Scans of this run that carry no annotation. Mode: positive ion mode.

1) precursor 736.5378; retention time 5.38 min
#1 184.073=339
#2 185.076=107
#3 186.077=46
#4 301.142=16
#5 413.267=67
#6 653.442=129
#7 670.472=55
#8 691.411=32
#9 691.565=1000
#10 736.545=157

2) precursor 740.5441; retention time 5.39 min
#1 88.114=42
#2 184.073=141
#3 185.076=25
#4 301.140=11
#5 350.347=13
#6 413.266=47
#7 652.456=12
#8 653.441=121
#9 670.454=17
#10 670.484=22
#11 673.545=12
#12 678.559=20
#13 691.394=17
#14 691.430=14
#15 691.566=1000
#16 711.530=11
#17 711.553=14
#18 723.519=11
#19 736.454=17
#20 736.548=470
#21 736.624=13
#22 740.547=477

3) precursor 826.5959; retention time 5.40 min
#1 146.982=11
#2 184.073=293
#3 595.477=12
#4 617.455=95
#5 643.466=202
#6 741.448=117
#7 742.538=65
#8 767.460=197
#9 768.550=27
#10 780.553=578
#11 800.539=1000
#12 808.588=900

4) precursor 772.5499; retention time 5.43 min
#1 184.072=301
#2 712.537=12
#3 712.557=11
#4 730.535=15
#5 730.561=17
#6 752.153=13
#7 754.541=1000
#8 766.540=630
#9 772.550=479

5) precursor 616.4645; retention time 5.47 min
#1 184.073=42
#2 429.375=136
#3 445.371=56
#4 485.346=15
#5 539.496=16
#6 557.378=10
#7 557.412=15
#8 594.489=1000
#9 616.471=124

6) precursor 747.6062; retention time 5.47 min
#1 184.073=456
#2 301.142=217
#3 428.381=19
#4 429.376=133
#5 445.370=63
#6 469.332=37
#7 469.362=55
#8 469.384=27
#9 539.445=19
#10 557.399=52
#11 594.487=1000
#12 616.182=35
#13 616.404=10
#14 616.470=204
#15 620.364=11
#16 620.429=22
#17 620.500=427
#18 689.558=344
#19 729.581=11
#20 729.604=18
#21 745.235=11
#22 747.608=684

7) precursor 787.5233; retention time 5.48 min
#1 184.073=220
#2 566.495=57
#3 594.484=31
#4 620.502=17
#5 689.558=22
#6 690.485=75
#7 747.596=41
#8 749.561=343
#9 774.568=1000
#10 787.535=72

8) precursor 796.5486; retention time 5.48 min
#1 184.072=112
#2 566.493=59
#3 594.484=23
#4 613.482=18
#5 616.474=11
#6 646.499=11
#7 689.553=16
#8 690.490=68
#9 711.534=16
#10 737.453=13
#11 737.478=21
#12 737.506=11
#13 747.606=20
#14 747.633=10
#15 749.556=343
#16 752.512=10
#17 774.565=1000
#18 787.523=60
#19 787.580=130
#20 796.542=411

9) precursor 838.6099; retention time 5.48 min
#1 184.072=185
#2 566.499=40
#3 591.492=16
#4 594.488=30
#5 613.488=73
#6 646.490=24
#7 689.585=16
#8 690.489=84
#9 711.557=25
#10 729.580=14
#11 737.470=96
#12 747.603=24
#13 749.562=281
#14 753.526=44
#15 774.567=1000
#16 780.556=623
#17 787.526=36
#18 787.557=48
#19 787.592=35
#20 787.626=39
#21 796.548=751
#22 838.616=220

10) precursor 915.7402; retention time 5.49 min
#1 184.073=196
#2 469.361=119
#3 566.493=41
#4 613.483=64
#5 690.502=31
#6 737.452=45
#7 737.491=38
#8 749.551=188
#9 749.597=28
#10 752.546=35
#11 753.515=38
#12 774.564=846
#13 780.552=1000
#14 787.538=100
#15 787.590=47
#16 787.643=36
#17 796.553=538
#18 796.616=36
#19 820.625=37
#20 838.508=118
#21 838.623=248
#22 838.676=29

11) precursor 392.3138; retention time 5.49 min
#1 57.072=25
#2 71.086=37
#3 113.133=12
#4 121.030=16
#5 149.023=1000
#6 150.026=458
#7 167.034=144
#8 168.037=70
#9 279.160=24
#10 280.163=40

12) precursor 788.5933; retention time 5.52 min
#1 184.073=154
#2 355.071=21
#3 371.103=20
#4 429.088=12
#5 445.119=11
#6 593.455=28
#7 717.449=26
#8 730.538=1000
#9 741.196=11
#10 776.230=79
#11 776.523=143
#12 788.591=264

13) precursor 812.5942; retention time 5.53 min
#1 184.073=197
#2 730.539=1000
#3 752.519=10
#4 754.537=392
#5 776.234=18
#6 776.521=29
#7 788.593=221
#8 794.603=41
#9 812.599=252

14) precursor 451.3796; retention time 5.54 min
#1 57.071=19
#2 59.063=1000
#3 60.066=247
#4 60.078=141
#5 60.092=39
#6 67.061=41
#7 71.083=70
#8 71.092=28
#9 133.105=57
#10 145.099=20
#11 153.090=62
#12 165.088=160
#13 165.096=43
#14 177.089=66
#15 177.100=66
#16 205.112=48
#17 219.145=74
#18 237.157=77
#19 321.238=59
#20 409.311=67
#21 409.333=82
#22 451.374=458

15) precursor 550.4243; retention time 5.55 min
#1 165.090=620
#2 182.116=258
#3 211.090=91
#4 211.099=180
#5 239.157=123
#6 378.416=392
#7 391.335=115
#8 435.370=106
#9 451.350=123
#10 451.391=200
#11 452.334=100
#12 452.405=1000
#13 463.364=254
#14 463.381=406
#15 498.319=141
#16 498.342=366
#17 498.428=178
#18 510.267=148
#19 510.361=139
#20 510.449=137
#21 510.470=388
#22 550.426=808

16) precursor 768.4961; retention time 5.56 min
#1 146.981=19
#2 184.073=52
#3 310.309=10
#4 547.472=38
#5 558.484=11
#6 569.455=144
#7 682.479=21
#8 692.543=12
#9 693.443=181
#10 719.568=177
#11 741.556=75
#12 752.521=1000

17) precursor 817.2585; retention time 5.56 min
#1 179.105=11
#2 184.073=100
#3 219.176=21
#4 310.312=30
#5 547.465=16
#6 547.490=14
#7 558.504=14
#8 569.454=122
#9 600.509=11
#10 682.475=20
#11 693.450=156
#12 709.422=34
#13 719.572=185
#14 730.539=49
#15 741.514=10
#16 741.548=42
#17 741.588=18
#18 752.522=1000
#19 768.539=439
#20 800.511=14

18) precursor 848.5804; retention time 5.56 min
#1 184.072=67
#2 219.174=28
#3 547.478=32
#4 569.453=89
#5 665.507=54
#6 693.429=24
#7 693.456=110
#8 709.425=34
#9 719.575=156
#10 730.535=58
#11 741.562=67
#12 752.522=916
#13 768.478=58
#14 768.551=374
#15 789.500=108
#16 800.506=19
#17 817.280=47
#18 817.511=18
#19 817.556=60
#20 817.612=27
#21 817.674=48
#22 848.584=1000

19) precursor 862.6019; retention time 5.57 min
#1 184.073=81
#2 569.453=58
#3 665.513=82
#4 693.447=67
#5 719.576=94
#6 730.531=27
#7 731.541=14
#8 741.551=40
#9 752.517=463
#10 759.572=13
#11 768.543=224
#12 789.505=166
#13 804.554=458
#14 817.273=14
#15 817.537=28
#16 817.576=13
#17 817.649=21
#18 830.603=12
#19 831.598=16
#20 845.892=18
#21 848.458=14
#22 848.579=1000

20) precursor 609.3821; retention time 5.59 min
#1 59.063=149
#2 301.142=53
#3 383.146=5
#4 383.278=8
#5 383.329=249
#6 592.459=8
#7 607.448=7
#8 609.383=1000

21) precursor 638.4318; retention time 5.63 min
#1 88.112=55
#2 223.047=15
#3 279.117=22
#4 307.301=12
#5 327.079=98
#6 335.177=26
#7 383.141=189
#8 428.392=18
#9 439.203=704
#10 440.289=30
#11 445.263=12
#12 445.371=126
#13 453.115=15
#14 495.267=381
#15 509.186=77
#16 551.329=1000
#17 565.248=70
#18 568.358=89
#19 568.467=14
#20 568.490=14
#21 621.309=454
#22 638.432=124

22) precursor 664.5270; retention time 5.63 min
#1 184.073=94
#2 223.053=44
#3 279.116=51
#4 327.082=89
#5 335.179=61
#6 383.138=166
#7 397.053=30
#8 433.144=29
#9 439.204=506
#10 445.368=82
#11 453.128=57
#12 495.266=429
#13 509.187=206
#14 551.326=1000
#15 565.247=157
#16 568.338=27
#17 568.365=82
#18 621.310=693
#19 638.337=177
#20 638.435=164
#21 638.476=25
#22 664.528=219

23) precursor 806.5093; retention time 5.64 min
#1 184.073=188
#2 219.173=6
#3 370.173=18
#4 588.342=21
#5 597.478=7
#6 721.477=7
#7 780.557=302
#8 803.939=16
#9 806.520=1000

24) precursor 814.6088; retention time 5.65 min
#1 184.073=151
#2 370.175=18
#3 588.339=23
#4 756.555=1000
#5 780.563=11
#6 806.517=623
#7 814.606=279

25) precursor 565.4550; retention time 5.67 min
#1 59.062=83
#2 131.085=63
#3 137.096=38
#4 149.095=77
#5 165.092=69
#6 177.091=230
#7 187.109=28
#8 187.146=24
#9 191.143=67
#10 203.142=130
#11 205.121=36
#12 219.175=522
#13 233.152=35
#14 303.230=50
#15 317.289=44
#16 373.316=45
#17 401.361=33
#18 429.374=812
#19 489.278=24
#20 489.299=24
#21 489.394=1000
#22 565.458=44

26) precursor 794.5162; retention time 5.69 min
#1 184.073=304
#2 185.074=23
#3 778.535=27
#4 784.578=25
#5 792.556=1000

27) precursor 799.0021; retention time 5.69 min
#1 184.073=194
#2 185.076=36
#3 186.079=14
#4 735.427=26
#5 778.545=30
#6 784.553=15
#7 784.589=11
#8 792.555=872
#9 794.561=1000

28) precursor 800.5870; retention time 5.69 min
#1 184.072=164
#2 185.077=17
#3 219.173=62
#4 735.421=16
#5 778.514=11
#6 778.541=10
#7 784.561=21
#8 792.554=809
#9 793.566=10
#10 794.473=10
#11 794.556=1000
#12 800.577=390

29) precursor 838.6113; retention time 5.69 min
#1 184.073=123
#2 780.554=1000
#3 792.555=80
#4 794.559=86
#5 800.581=60
#6 838.609=241

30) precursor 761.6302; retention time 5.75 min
#1 184.073=251
#2 701.561=14
#3 703.577=1000
#4 761.627=145

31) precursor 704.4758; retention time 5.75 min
#1 86.097=40
#2 104.107=19
#3 125.000=101
#4 166.063=15
#5 184.073=1000
#6 184.857=89
#7 184.962=65
#8 185.075=541
#9 185.886=10
#10 186.176=12
#11 264.269=12
#12 503.503=24
#13 627.494=22
#14 686.569=261
#15 702.339=112

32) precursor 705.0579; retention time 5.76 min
#1 86.097=13
#2 125.000=33
#3 184.073=1000
#4 185.076=293
#5 186.078=86
#6 686.565=22
#7 687.567=31
#8 703.334=17

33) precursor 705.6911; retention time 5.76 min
#1 86.098=11
#2 125.000=27
#3 184.073=1000
#4 185.076=406
#5 186.078=202
#6 687.573=73
#7 703.336=38

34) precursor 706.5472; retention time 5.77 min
#1 125.000=20
#2 184.073=1000
#3 185.077=365
#4 186.078=285
#5 187.081=37
#6 688.575=38
#7 704.337=24

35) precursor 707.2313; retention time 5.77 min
#1 125.000=18
#2 184.073=1000
#3 185.076=342
#4 186.078=289
#5 187.081=53
#6 688.566=14
#7 689.576=12
#8 703.572=12
#9 705.574=11

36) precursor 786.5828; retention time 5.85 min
#1 184.073=157
#2 185.076=50
#3 186.078=40
#4 187.081=9
#5 726.564=7
#6 744.554=5
#7 766.538=8
#8 767.548=6
#9 768.557=8
#10 769.561=367
#11 782.576=6
#12 784.081=6
#13 786.587=1000

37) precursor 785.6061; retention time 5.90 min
#1 184.073=580
#2 185.076=204
#3 186.077=144
#4 561.489=31
#5 577.517=28
#6 583.472=113
#7 625.515=46
#8 707.466=146
#9 708.543=27
#10 725.557=29
#11 764.550=64
#12 766.541=1000
#13 783.078=30

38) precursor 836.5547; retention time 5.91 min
#1 184.073=97
#2 185.076=34
#3 186.078=19
#4 651.535=289
#5 751.572=19
#6 766.541=39
#7 778.584=26
#8 785.581=1000
#9 818.607=23
#10 836.547=436

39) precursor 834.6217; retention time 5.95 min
#1 184.073=610
#2 185.075=115
#3 186.076=40
#4 207.998=25
#5 649.519=31
#6 733.560=30
#7 770.564=35
#8 775.524=24
#9 776.580=1000
#10 777.036=27

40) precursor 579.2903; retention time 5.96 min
#1 301.141=1000
#2 579.297=78

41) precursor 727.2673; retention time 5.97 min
#1 124.999=18
#2 146.980=30
#3 184.073=765
#4 522.523=32
#5 544.507=281
#6 668.499=659
#7 705.593=1000
#8 725.252=14

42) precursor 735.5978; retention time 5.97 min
#1 184.073=265
#2 185.076=108
#3 186.077=91
#4 187.079=11
#5 522.525=18
#6 544.507=202
#7 552.535=14
#8 668.500=408
#9 676.524=26
#10 705.595=144
#11 727.575=1000

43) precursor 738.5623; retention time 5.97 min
#1 184.072=163
#2 185.075=67
#3 186.076=59
#4 544.511=31
#5 597.486=44
#6 668.501=80
#7 676.524=26
#8 705.592=27
#9 727.574=242
#10 735.566=1000
#11 738.553=193

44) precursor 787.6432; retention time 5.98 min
#1 184.072=39
#2 568.507=272
#3 692.502=363
#4 727.577=25
#5 729.592=103
#6 735.569=73
#7 738.557=25
#8 751.575=1000

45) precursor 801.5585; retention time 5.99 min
#1 149.022=14
#2 184.071=82
#3 219.173=163
#4 391.289=32
#5 568.507=13
#6 603.552=12
#7 692.500=15
#8 740.581=10
#9 751.578=60
#10 784.542=11
#11 787.610=12
#12 794.572=1000
#13 798.552=30
#14 798.592=70
#15 801.554=183

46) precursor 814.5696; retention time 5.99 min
#1 184.073=292
#2 600.510=18
#3 621.476=11
#4 622.490=94
#5 629.535=16
#6 673.520=15
#7 729.584=10
#8 745.476=11
#9 746.478=100
#10 751.548=10
#11 756.557=103
#12 782.569=30
#13 794.575=219
#14 801.563=51
#15 804.559=28
#16 805.564=894
#17 806.573=1000
#18 814.576=358

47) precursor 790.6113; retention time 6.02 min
#1 184.073=375
#2 369.353=115
#3 404.388=51
#4 571.473=15
#5 572.475=24
#6 649.523=59
#7 695.466=24
#8 696.465=43
#9 717.595=22
#10 732.557=1000
#11 754.536=157
#12 755.512=39
#13 755.607=679

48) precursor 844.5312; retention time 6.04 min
#1 184.073=155
#2 785.459=55
#3 828.553=13
#4 832.591=1000
#5 844.530=283

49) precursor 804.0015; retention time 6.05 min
#1 146.981=108
#2 184.073=615
#3 185.076=84
#4 186.074=17
#5 313.272=22
#6 413.259=26
#7 489.249=25
#8 599.496=70
#9 599.525=21
#10 604.552=26
#11 621.488=1000
#12 645.507=16
#13 717.609=19
#14 745.480=876
#15 779.588=16
#16 780.549=56
#17 780.582=15
#18 782.572=324
#19 783.577=398
#20 784.577=197
#21 801.040=15
#22 802.000=63

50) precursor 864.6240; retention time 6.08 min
#1 184.074=163
#2 185.077=13
#3 522.525=13
#4 540.537=32
#5 806.573=1000
#6 809.589=335
#7 864.629=227

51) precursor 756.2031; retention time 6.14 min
#1 184.072=310
#2 185.076=38
#3 718.593=1000
#4 749.611=68
#5 749.645=17

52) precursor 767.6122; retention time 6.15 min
#1 124.999=11
#2 184.073=808
#3 185.075=47
#4 623.499=15
#5 624.511=15
#6 625.508=148
#7 626.504=20
#8 718.595=392
#9 749.625=25
#10 756.560=48
#11 756.602=58
#12 758.571=1000
#13 759.576=580
#14 760.579=63

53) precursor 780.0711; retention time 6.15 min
#1 146.981=84
#2 184.073=440
#3 185.075=42
#4 575.504=101
#5 597.486=351
#6 625.514=70
#7 626.518=44
#8 718.592=231
#9 721.477=500
#10 756.555=32
#11 756.600=26
#12 758.571=1000
#13 759.575=797
#14 760.578=150
#15 766.578=714
#16 767.580=784

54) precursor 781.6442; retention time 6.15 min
#1 124.999=19
#2 146.981=58
#3 184.072=1000
#4 465.234=14
#5 575.501=99
#6 576.507=42
#7 597.484=381
#8 598.486=209
#9 621.486=27
#10 625.515=20
#11 718.597=59
#12 721.479=443
#13 722.477=274
#14 745.479=31
#15 756.602=15
#16 758.571=485
#17 759.573=337
#18 760.581=74
#19 766.568=242
#20 767.576=260
#21 779.073=14
#22 780.070=20

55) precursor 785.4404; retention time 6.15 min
#1 184.072=1000
#2 185.076=344
#3 186.077=237
#4 187.078=37
#5 597.485=32
#6 598.487=79
#7 721.480=38
#8 722.481=92
#9 758.571=73
#10 780.555=239
#11 781.560=604
#12 782.573=675
#13 783.076=46

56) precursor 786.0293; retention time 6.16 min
#1 124.999=26
#2 184.073=1000
#3 185.076=385
#4 186.078=296
#5 187.079=51
#6 781.554=38
#7 781.594=29
#8 782.577=90
#9 783.075=25

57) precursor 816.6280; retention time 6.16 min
#1 184.073=412
#2 185.076=11
#3 758.573=1000
#4 782.570=14
#5 784.572=16
#6 785.585=565
#7 786.588=261
#8 792.594=731
#9 816.620=239

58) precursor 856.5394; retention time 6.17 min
#1 184.073=75
#2 299.063=22
#3 355.070=56
#4 359.032=16
#5 371.100=40
#6 429.092=28
#7 445.121=15
#8 478.328=16
#9 502.324=11
#10 600.297=13
#11 758.572=1000
#12 785.581=264
#13 786.584=122
#14 792.594=368
#15 796.509=19
#16 796.538=11
#17 815.214=14
#18 816.623=159
#19 850.217=11
#20 850.257=91
#21 856.542=452

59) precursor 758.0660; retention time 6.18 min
#1 60.083=14
#2 86.097=52
#3 104.107=19
#4 124.999=126
#5 166.062=24
#6 184.072=1000
#7 184.855=119
#8 184.875=22
#9 184.964=50
#10 185.063=118
#11 185.167=66
#12 478.330=36
#13 496.341=130
#14 502.330=51
#15 520.337=19
#16 575.505=50
#17 756.158=294

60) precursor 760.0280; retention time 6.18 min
#1 86.097=23
#2 125.000=58
#3 184.073=1000
#4 185.075=301
#5 186.077=67
#6 496.338=12
#7 497.343=12
#8 757.155=27
#9 758.150=26

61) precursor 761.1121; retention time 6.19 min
#1 125.000=33
#2 184.073=1000
#3 185.076=365
#4 186.078=223
#5 187.081=25
#6 759.154=33
#7 759.580=85

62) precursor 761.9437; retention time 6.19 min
#1 125.000=33
#2 184.073=1000
#3 185.076=399
#4 186.078=300
#5 187.080=41
#6 759.155=34

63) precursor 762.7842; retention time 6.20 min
#1 184.073=1000
#2 185.076=478
#3 186.077=468
#4 187.080=117
#5 760.154=50

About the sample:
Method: QTOF positive mode
Run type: pooled QC
Dataset: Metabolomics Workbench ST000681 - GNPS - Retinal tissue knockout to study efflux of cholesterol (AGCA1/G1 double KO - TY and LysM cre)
